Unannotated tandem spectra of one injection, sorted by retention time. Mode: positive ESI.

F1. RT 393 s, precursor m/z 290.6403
mz,intensity
91.056,190
104.105,200
107.084,280
133.106,310
136.937,310
154.942,150
159.972,290
162.967,260
169.022,290
180.953,150
184.072,999
188.053,320
190.132,200
198.966,150
210.968,300
211.070,290
213.046,170
214.956,330
216.977,669
217.985,220
224.106,280
240.106,200
267.035,210
269.115,250
282.130,350
285.148,200

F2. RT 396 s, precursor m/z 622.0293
mz,intensity
104.104,40
177.036,39
204.979,22
220.882,22
245.933,24
264.932,37
287.898,26
289.945,38
321.239,22
322.277,115
323.276,30
329.955,26
331.951,31
333.946,69
342.078,23
361.277,30
362.282,33
370.205,22
377.148,29
393.977,47
411.980,30
455.990,45
469.377,25
475.998,46
477.987,42
488.568,26
490.389,23
526.537,32
540.006,38
544.145,23
558.015,41
560.205,30
598.022,30
599.175,23
619.378,23
622.028,999

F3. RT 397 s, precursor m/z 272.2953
mz,intensity
85.100,55
86.104,32
97.102,26
105.034,24
140.156,36
147.116,32
151.150,23
155.013,32
156.921,22
175.151,26
191.020,20
210.945,15
210.978,29
214.940,58
240.059,34
240.104,48
240.958,20
245.092,32
256.004,44
258.035,20
260.126,57
272.295,999

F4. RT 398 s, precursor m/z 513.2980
mz,intensity
86.096,79
104.040,32
104.107,604
121.100,29
126.003,27
140.068,316
141.024,27
141.067,57
146.980,41
164.992,37
180.957,42
184.074,51
186.110,31
198.963,27
234.056,30
240.172,40
311.260,84
312.265,39
329.207,27
334.961,45
413.204,44
417.227,27
447.186,29
457.232,689
457.309,28
458.233,94
464.343,30
471.709,31
476.206,30
476.253,49
476.477,28
479.022,36
484.255,30
494.327,59
513.299,999

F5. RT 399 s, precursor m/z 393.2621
mz,intensity
106.072,22
149.019,49
157.085,25
210.959,33
240.089,29
248.032,21
269.947,23
276.146,28
279.125,18
279.198,19
282.052,23
287.168,28
309.170,21
315.186,21
319.228,15
325.176,25
328.952,29
332.895,26
335.190,27
337.137,25
337.209,16
341.305,22
343.126,19
347.925,25
350.116,16
378.681,23
385.269,31
388.899,18
391.234,23
393.264,999

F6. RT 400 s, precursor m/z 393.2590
mz,intensity
89.062,35
105.045,56
106.955,44
107.088,56
146.031,44
150.065,60
152.070,62
157.079,42
199.108,23
201.004,46
205.177,58
213.156,29
246.913,35
256.085,39
293.174,29
311.950,46
334.209,54
339.218,48
352.060,39
354.961,31
356.664,46
360.008,58
360.351,25
371.200,25
373.076,60
373.165,46
378.177,42
379.311,23
383.276,58
390.779,39
391.152,39
391.196,40
391.246,73
393.264,999

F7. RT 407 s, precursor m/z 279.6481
mz,intensity
81.071,301
83.083,178
85.033,126
86.098,119
104.105,290
106.052,141
123.091,149
124.997,208
136.931,264
148.037,126
154.944,130
158.024,123
162.948,320
172.955,167
180.955,219
181.027,338
184.074,999
210.969,145
213.953,178
228.978,208
239.042,145
240.059,134
240.102,977
245.225,111
252.140,137
256.142,149
265.161,123
265.883,130
270.142,123
271.191,130

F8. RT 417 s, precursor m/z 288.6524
mz,intensity
81.069,364
86.098,227
104.107,227
124.996,178
153.994,130
156.974,152
171.013,141
173.029,119
180.947,175
184.018,119
184.074,999
195.032,175
199.940,200
214.945,141
226.003,167
235.111,134
237.997,178
240.102,854
245.119,152
256.004,542
258.033,134
261.017,119
272.963,141
274.016,137
279.108,130
287.138,735

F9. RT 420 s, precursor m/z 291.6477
mz,intensity
93.069,227
104.110,447
112.991,628
131.078,204
136.931,363
149.003,288
153.166,197
154.941,757
162.948,318
163.015,348
166.063,303
172.951,295
180.966,257
184.070,507
185.076,235
213.950,227
216.983,999
217.995,288
219.172,235
230.952,197
230.983,303
234.994,204
240.100,787
246.994,265
250.090,227
254.969,227
255.004,379
265.743,356
271.121,280

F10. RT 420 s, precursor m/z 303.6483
mz,intensity
81.068,428
86.100,464
104.108,999
107.085,446
112.988,393
115.064,678
121.078,571
121.095,589
124.999,518
125.058,428
134.103,446
149.017,446
154.998,446
159.118,500
161.134,410
165.039,428
172.070,642
180.952,464
182.963,500
184.075,518
185.081,839
198.216,446
201.162,518
217.985,410
226.000,393
236.989,410
240.097,535
256.201,428
285.190,732
286.215,482

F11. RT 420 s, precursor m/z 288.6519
mz,intensity
118.919,451
136.933,371
149.009,221
151.147,221
154.943,999
172.952,230
184.074,389
190.967,575
192.956,221
199.034,230
216.978,239
217.063,256
226.014,221
228.978,548
229.178,221
230.959,221
234.982,283
246.989,672
255.813,256
255.989,221
256.108,274
256.127,239
258.002,230
260.934,248
265.133,610
265.812,221
266.148,433
267.726,221
275.035,265
276.128,248
277.163,256
287.147,292

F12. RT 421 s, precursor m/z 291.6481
mz,intensity
85.064,315
104.105,507
117.068,328
124.995,356
131.009,507
133.103,370
141.028,411
147.116,342
154.942,328
163.094,383
164.154,288
171.042,411
172.939,342
184.076,411
190.965,999
191.022,383
203.175,438
210.973,219
228.980,260
230.986,438
236.039,301
240.090,301
252.269,370
253.103,301
255.231,315
264.243,397
274.234,465
276.211,315
286.052,274

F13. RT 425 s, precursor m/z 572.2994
mz,intensity
88.037,87
91.053,39
98.984,121
104.107,50
106.050,182
107.051,40
117.068,46
121.103,63
124.999,49
131.086,95
133.108,46
147.118,43
155.009,84
159.117,45
162.951,39
173.022,104
173.139,50
184.074,999
185.075,64
187.147,41
229.204,39
260.048,71
313.276,262
387.291,626
388.294,125
400.282,56
467.248,75
485.259,58
515.315,49
523.298,39
554.284,91
555.289,67
569.334,46
570.257,52
570.350,334
572.295,619

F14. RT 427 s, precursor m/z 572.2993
mz,intensity
88.038,234
93.073,137
106.049,262
135.119,145
157.105,141
173.023,423
184.074,999
201.165,222
215.111,133
270.919,137
297.238,129
313.276,769
314.274,193
331.224,189
336.869,149
340.748,157
386.276,177
387.290,649
388.290,326
393.291,214
400.279,193
403.036,149
467.210,141
467.248,282
468.741,133
510.258,205
511.224,129
515.192,149
526.511,173
554.301,153
555.278,165
569.337,218
569.388,129
570.288,173
570.358,395
572.293,942

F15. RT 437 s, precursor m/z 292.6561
mz,intensity
75.030,286
93.070,185
105.046,216
131.002,305
136.132,210
154.944,401
158.043,223
162.103,242
166.060,191
167.045,623
172.958,191
180.959,547
181.023,229
184.075,999
192.097,191
192.961,305
198.974,452
210.971,261
228.975,496
240.102,223
244.987,223
254.130,312
254.999,216
258.045,185
264.229,204
265.126,185
284.151,191
290.684,210

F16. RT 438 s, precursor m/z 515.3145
mz,intensity
86.098,91
103.863,21
104.106,519
124.997,32
139.033,23
146.987,85
180.961,31
184.075,50
212.054,25
216.979,79
230.916,21
240.104,38
258.950,24
265.135,24
273.009,27
283.048,24
284.224,22
313.274,210
314.281,42
322.969,28
425.743,26
431.513,24
437.205,26
444.180,24
459.164,43
459.250,999
460.252,179
478.265,55
478.329,122
479.333,36
485.777,40
490.304,26
515.315,838

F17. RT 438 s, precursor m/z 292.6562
mz,intensity
95.084,186
97.064,265
104.107,999
120.983,221
132.991,194
136.928,336
144.084,203
149.020,309
181.034,221
184.073,256
185.077,212
190.964,477
190.996,292
191.142,468
192.997,194
199.976,203
201.003,230
205.072,212
228.982,274
233.075,309
237.079,265
256.001,186
256.230,186
258.035,194
273.003,230
277.210,239
284.138,300

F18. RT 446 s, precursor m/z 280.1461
mz,intensity
86.097,165
112.994,169
125.096,119
136.932,284
139.035,115
148.034,135
149.021,230
154.944,503
167.024,161
172.957,384
178.052,127
180.955,181
184.073,999
184.127,131
190.964,261
191.178,138
192.960,165
208.006,123
210.970,323
222.158,127
228.981,384
230.982,177
238.830,135
240.101,323
245.227,211
260.130,135
263.238,127
269.141,204

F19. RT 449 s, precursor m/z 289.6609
mz,intensity
83.087,177
95.086,124
97.102,184
104.108,127
109.989,117
124.998,154
135.116,170
161.201,120
167.047,117
168.971,110
184.071,581
187.926,107
193.034,174
195.935,177
199.978,120
214.942,301
228.981,167
240.099,999
254.027,110
256.003,498
259.009,140
265.254,127
270.962,317
272.005,104
272.192,124
274.017,204
274.130,110
276.033,140

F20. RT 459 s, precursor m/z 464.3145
mz,intensity
84.084,12
85.030,11
95.085,16
98.982,30
99.989,16
142.028,36
155.009,17
156.947,10
168.176,10
173.016,11
183.045,13
198.054,15
242.292,19
250.959,11
254.138,11
281.783,12
292.012,12
292.303,478
293.301,76
310.311,130
311.314,29
312.096,11
327.192,15
327.288,36
345.165,12
390.278,35
391.273,13
409.403,11
415.178,15
421.149,10
421.268,25
437.201,13
446.305,86
450.299,15
456.149,12
464.317,999

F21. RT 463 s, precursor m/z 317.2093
mz,intensity
93.069,55
95.085,39
104.107,122
112.989,46
136.931,101
137.105,45
163.147,48
182.026,48
184.077,70
192.987,50
208.002,38
210.950,65
216.977,86
227.006,58
243.089,39
247.861,48
254.918,67
258.029,53
266.976,48
273.134,50
274.058,45
278.969,36
279.158,55
283.204,39
284.131,62
284.165,122
290.131,51
293.168,36
295.167,38
301.212,62
303.683,46
304.675,79
315.171,137
317.211,999

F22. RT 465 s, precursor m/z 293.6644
mz,intensity
79.054,196
104.107,999
113.150,173
135.119,156
139.034,191
149.016,162
154.942,144
184.075,739
190.961,318
195.086,167
198.973,179
207.141,156
210.965,260
211.082,179
224.034,243
228.978,231
240.027,162
240.097,318
253.106,162
270.879,191
277.220,219
283.157,191
285.164,329

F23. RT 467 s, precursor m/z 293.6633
mz,intensity
81.069,655
89.059,508
97.065,458
118.927,475
122.915,458
136.934,393
144.810,426
149.172,262
154.941,458
172.956,688
181.025,262
184.024,360
184.070,999
190.966,458
192.961,409
210.965,278
213.176,541
223.159,377
224.974,311
233.082,409
237.152,524
240.102,311
246.987,442
253.105,327
262.054,688
275.131,344
276.055,360
279.236,311

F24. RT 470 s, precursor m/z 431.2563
mz,intensity
95.086,24
107.090,35
110.105,34
112.999,250
117.979,35
119.071,31
119.085,46
136.930,29
161.133,29
165.105,27
165.156,29
169.027,999
170.036,29
187.023,45
230.983,35
246.244,45
263.235,175
264.990,31
272.271,26
275.009,27
286.140,42
308.991,27
332.169,29
337.219,38
337.295,34
341.304,46
342.966,31
354.214,29
360.950,41
382.959,26
385.220,29
388.257,33
395.254,38
428.845,31
429.218,27
429.279,41

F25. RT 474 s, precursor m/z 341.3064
mz,intensity
81.071,69
85.101,90
95.082,30
107.073,29
109.102,65
119.086,28
121.103,51
137.118,26
139.114,24
163.076,22
165.005,29
174.080,27
184.073,33
218.962,13
240.240,24
242.990,33
256.914,33
268.277,41
285.255,40
286.289,22
296.293,18
301.146,33
312.116,30
313.234,15
315.713,37
339.215,27
339.256,30
339.282,90
339.344,22
341.305,999

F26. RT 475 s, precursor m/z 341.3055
mz,intensity
81.071,52
85.065,44
111.113,57
143.054,65
156.179,65
167.016,46
173.157,28
181.165,54
201.018,48
215.141,48
217.923,54
225.082,38
240.099,50
249.029,50
264.910,32
283.092,59
285.281,79
294.860,54
302.677,50
312.112,48
319.103,42
324.207,42
325.654,48
326.088,50
326.190,44
326.894,42
330.098,52
331.769,30
335.979,28
339.231,36
339.270,145
341.306,999

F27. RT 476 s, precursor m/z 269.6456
mz,intensity
118.073,243
133.096,205
172.101,252
173.110,103
184.113,187
212.142,448
213.156,233
214.164,999
215.162,541
228.233,233
229.108,224
232.112,233
237.038,196
244.263,345
244.871,159
245.103,336
249.996,290

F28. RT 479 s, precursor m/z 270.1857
mz,intensity
95.086,33
115.957,27
125.096,50
144.078,29
144.889,33
157.094,40
170.983,23
172.111,160
182.095,33
185.118,76
186.125,55
193.916,27
196.111,31
199.137,31
212.141,83
213.150,73
214.158,951
215.161,219
218.958,21
232.817,23
251.235,29
270.183,999

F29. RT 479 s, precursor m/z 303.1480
mz,intensity
85.103,293
88.039,999
89.043,155
106.051,122
118.919,130
125.000,158
129.094,107
136.932,790
154.941,662
172.952,530
184.074,571
190.965,326
192.958,125
210.972,105
213.976,161
228.980,209
229.974,166
240.099,247
246.988,145
247.248,112
247.984,117
259.979,143
282.887,94
283.134,184
283.272,168
286.177,92
291.169,398
292.139,408
292.677,107
296.770,92
299.674,749
300.177,97
301.148,479
303.150,97

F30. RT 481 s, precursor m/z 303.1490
mz,intensity
88.038,999
106.050,475
118.920,433
136.930,831
154.941,749
172.953,746
190.966,689
192.958,347
195.971,120
210.965,324
216.975,134
228.981,857
229.976,288
240.101,242
246.989,521
247.988,239
270.149,324
279.152,424
282.859,111
283.132,248
286.002,216
290.168,131
291.173,228
292.140,615
299.675,475
300.178,265
301.150,652

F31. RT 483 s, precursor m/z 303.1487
mz,intensity
88.040,498
106.051,114
118.919,263
136.932,799
154.942,871
172.953,601
190.962,684
192.957,316
210.968,594
211.209,70
212.964,72
212.981,61
215.999,64
228.980,999
229.976,75
230.993,63
241.976,69
246.989,255
260.860,61
261.312,56
269.722,61
269.828,88
270.145,346
270.304,61
278.836,58
279.152,528
283.270,58
286.001,61
287.161,75
288.158,230
290.934,56
291.981,56
292.141,196
301.146,136

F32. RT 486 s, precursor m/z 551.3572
mz,intensity
115.963,7
120.964,13
170.093,6
186.090,9
189.990,9
192.954,5
195.005,8
199.093,6
207.997,14
215.092,11
259.121,8
341.306,32
342.306,26
367.321,7
368.325,5
380.319,6
412.145,7
425.213,8
426.225,6
432.302,6
443.254,24
444.262,11
452.822,5
461.263,44
462.268,18
463.276,11
465.247,17
507.055,6
519.160,5
526.316,14
538.548,5
548.193,6
548.298,145
548.399,13
549.297,48
551.357,999

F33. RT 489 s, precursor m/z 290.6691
mz,intensity
85.100,647
107.071,462
112.990,555
118.920,333
124.994,407
126.004,426
129.097,481
131.000,796
136.934,314
154.939,314
166.068,666
167.175,389
172.948,333
180.960,611
184.077,999
193.159,518
196.929,444
198.969,703
203.968,537
216.979,500
226.015,389
241.020,389
242.946,481
243.937,426
244.953,296
249.186,426
287.145,333

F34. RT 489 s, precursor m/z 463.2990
mz,intensity
123.118,33
127.014,14
132.058,21
140.065,17
149.104,21
155.011,72
173.135,21
183.011,19
183.044,93
184.073,43
201.055,15
204.974,15
209.220,15
215.082,16
239.160,14
302.140,15
310.747,20
311.251,15
311.312,15
319.663,15
337.162,38
337.237,26
337.274,135
338.279,15
355.211,15
387.198,15
407.174,15
424.244,17
431.772,18
432.809,14
438.024,19
445.269,27
448.967,14
454.766,20
460.422,26
463.305,999

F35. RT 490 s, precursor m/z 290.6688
mz,intensity
85.102,358
104.107,999
108.067,471
112.992,414
136.935,641
139.021,452
165.866,396
166.061,452
166.872,414
167.044,339
179.185,358
180.956,735
184.074,754
197.197,509
198.968,509
214.010,377
214.990,528
215.111,377
216.973,490
228.982,754
246.900,358
254.991,434
282.166,584
289.117,490

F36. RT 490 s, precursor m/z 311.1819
mz,intensity
85.101,229
86.108,149
104.109,229
128.841,169
149.062,149
167.041,209
169.928,174
172.955,139
184.076,393
195.931,149
199.937,154
201.012,224
203.973,139
206.926,149
214.940,358
217.118,164
222.950,139
240.103,174
241.015,139
254.022,179
256.005,681
257.006,209
258.002,268
268.265,263
273.009,189
274.010,666
276.023,214
288.005,159
291.171,780
294.224,144
298.149,234
299.676,999
302.176,144
308.161,428
308.663,244
309.159,159

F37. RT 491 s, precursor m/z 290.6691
mz,intensity
85.100,603
86.097,458
104.109,583
116.974,603
131.004,416
136.937,770
137.966,437
154.941,562
159.087,603
163.005,479
163.148,458
167.047,728
180.962,541
184.077,999
196.910,541
196.929,583
214.937,416
228.975,416
242.011,333
243.974,687
254.994,541
258.037,354
267.273,395
282.165,500
285.200,666
289.128,562

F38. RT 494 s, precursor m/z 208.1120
mz,intensity
90.969,80
93.070,101
109.100,98
121.095,126
131.002,101
133.106,74
149.010,178
155.061,74
163.012,114
167.022,154
171.094,317
182.946,74
185.009,80
186.974,61
205.126,132
208.112,999

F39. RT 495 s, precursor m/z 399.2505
mz,intensity
76.039,27
93.068,23
123.114,18
129.091,44
133.063,21
147.012,28
149.010,21
149.094,21
163.014,21
165.093,20
166.984,22
191.998,19
195.135,24
199.113,18
260.867,25
271.152,16
298.317,20
317.186,28
320.190,21
321.173,25
331.218,22
337.209,18
341.172,32
344.740,17
350.808,17
355.197,23
357.009,17
364.956,31
368.175,17
370.235,21
372.210,23
372.257,16
372.751,20
375.195,23
397.136,15
399.250,999

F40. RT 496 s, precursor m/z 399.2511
mz,intensity
119.090,89
125.003,39
125.021,42
129.089,52
134.073,37
176.113,45
177.116,50
183.029,67
184.049,34
186.967,37
188.885,42
197.011,34
207.101,37
226.144,35
229.922,52
245.207,40
259.112,47
263.239,39
271.154,94
272.287,42
285.109,50
292.951,44
298.310,61
299.157,52
329.161,35
330.249,44
332.113,34
335.217,40
337.215,99
352.231,39
353.112,52
359.008,45
370.654,45
372.747,52
397.205,44
399.253,999

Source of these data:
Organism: Mus musculus
Instrument: maXis
Material: small intestine
Treatment: poly I:C, no Streptococcus
Dataset: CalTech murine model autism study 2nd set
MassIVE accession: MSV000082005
